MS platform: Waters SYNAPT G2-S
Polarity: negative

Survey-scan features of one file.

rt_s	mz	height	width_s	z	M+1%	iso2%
690	416.881	2.5e2	14	-	-	-
691	351.221	2.3e2	9	-	-	-
691	179.071	1.9e2	20	-	-	-
691	695.540	1.6e2	7	-	-	-
691	461.155	1.5e2	10	-	-	-
691	545.117	1.4e2	11	-	-	-
692	357.159	2.9e2	16	-	-	-
692	299.255	2.3e2	6	-	-	-
694	467.409	3.2e2	9	-	-	-
694	571.287	1.7e2	17	-	-	-
694	681.527	1.7e2	22	-	-	-
694	865.499	1.6e2	13	-	-	-
694	626.787	1.3e2	10	-	-	-
695	691.531	1.8e2	41	-	-	-
695	196.946	1.4e2	28	-	-	-
696	257.048	3.0e2	14	-	-	-
696	425.110	2.2e2	13	-	-	-
696	342.142	1.8e2	13	-	-	-
696	529.143	1.6e2	11	-	-	-
698	186.113	3.0e2	13	-	-	-
698	384.934	2.7e2	15	-	-	-
698	323.218	1.9e2	9	-	-	-
698	225.053	1.6e2	6	-	-	-
698	128.035	1.2e2	5	-	-	-
699	184.098	2.0e2	30	-	-	-
699	377.243	1.8e2	29	-	-	-
699	158.082	1.6e2	11	-	-	-
700	383.154	1.8e2	10	-	-	-
700	173.083	1.4e2	6	-	-	-
700	425.360	1.2e2	4	-	-	-
701	378.010	2.5e2	14	-	-	-
701	325.109	2.0e2	5	-	-	-
701	421.223	2.0e2	62	-	-	-
703	449.219	2.6e2	12	-	-	-
703	358.845	2.2e2	28	-	-	-
703	440.957	2.0e2	6	-	-	-
703	299.094	1.9e2	17	-	-	-
703	529.301	1.4e2	15	-	-	-
705	449.214	2.5e2	11	-	-	-
705	172.097	2.2e2	36	-	-	-
705	254.904	1.6e2	11	-	-	-
705	228.981	1.0e2	14	-	-	-
706	339.126	2.7e2	25	-	-	-
706	322.891	2.0e2	26	-	-	-
706	653.494	1.9e2	15	-	-	-
706	145.924	1.6e2	25	-	-	-
707	639.477	3.1e2	8	-	-	-
707	695.540	2.5e2	20	1	43	-
707	367.159	2.4e2	16	-	-	-
707	377.245	2.0e2	15	-	-	-
708	439.957	2.3e2	16	-	-	-
708	392.226	1.8e2	20	-	-	-
709	373.163	2.0e2	10	-	-	-
710	370.175	1.6e2	11	-	-	-
710	776.552	1.5e2	18	-	-	-
711	599.317	2.6e2	48	-	-	-
711	385.189	2.2e2	7	-	-	-
711	361.166	1.7e2	9	-	-	-
711	390.880	1.2e2	7	-	-	-
711	988.777	9.6e1	5	-	-	-
712	357.155	2.3e2	18	-	-	-
712	381.193	1.8e2	13	-	-	-
712	220.954	1.5e2	10	-	-	-
712	204.980	1.3e2	8	-	-	-
713	349.001	3.0e2	20	-	-	-
713	280.908	2.1e2	43	-	-	-
713	696.548	2.0e2	8	-	-	-
713	208.992	1.8e2	24	-	-	-
713	165.999	1.7e2	10	-	-	-
713	652.791	1.4e2	9	-	-	-
713	417.186	1.2e2	9	-	-	-
714	341.004	2.6e2	5	-	-	-
714	333.135	2.4e2	11	-	-	-
714	206.898	1.9e2	37	-	-	-
716	282.992	2.3e2	12	-	-	-
716	367.215	1.3e2	6	-	-	-
716	231.015	1.2e2	7	-	-	-
717	328.127	1.9e2	66	-	-	-
717	351.054	1.7e2	17	-	-	-
717	500.842	1.6e2	25	-	-	-
717	377.068	1.5e2	6	-	-	-
718	342.141	2.7e2	11	-	-	-
718	382.177	2.1e2	13	-	-	-
718	417.239	1.9e2	36	-	-	-
718	691.530	1.8e2	25	-	-	-
718	104.954	1.7e2	7	-	-	-
718	333.008	1.5e2	6	-	-	-
718	470.281	1.2e2	8	-	-	-
719	257.048	3.0e2	13	-	-	-
719	341.193	2.1e2	12	-	-	-
719	389.197	2.1e2	12	-	-	-
719	568.828	2.0e2	15	-	-	-
719	299.259	1.8e2	23	-	-	-
719	201.992	1.2e2	8	-	-	-
720	695.543	3.1e2	11	-	-	-
720	228.981	1.6e2	12	-	-	-
721	837.573	2.7e2	18	-	-	-
721	468.893	2.6e2	20	-	-	-
721	144.046	1.8e2	8	-	-	-
721	426.255	1.7e2	8	-	-	-
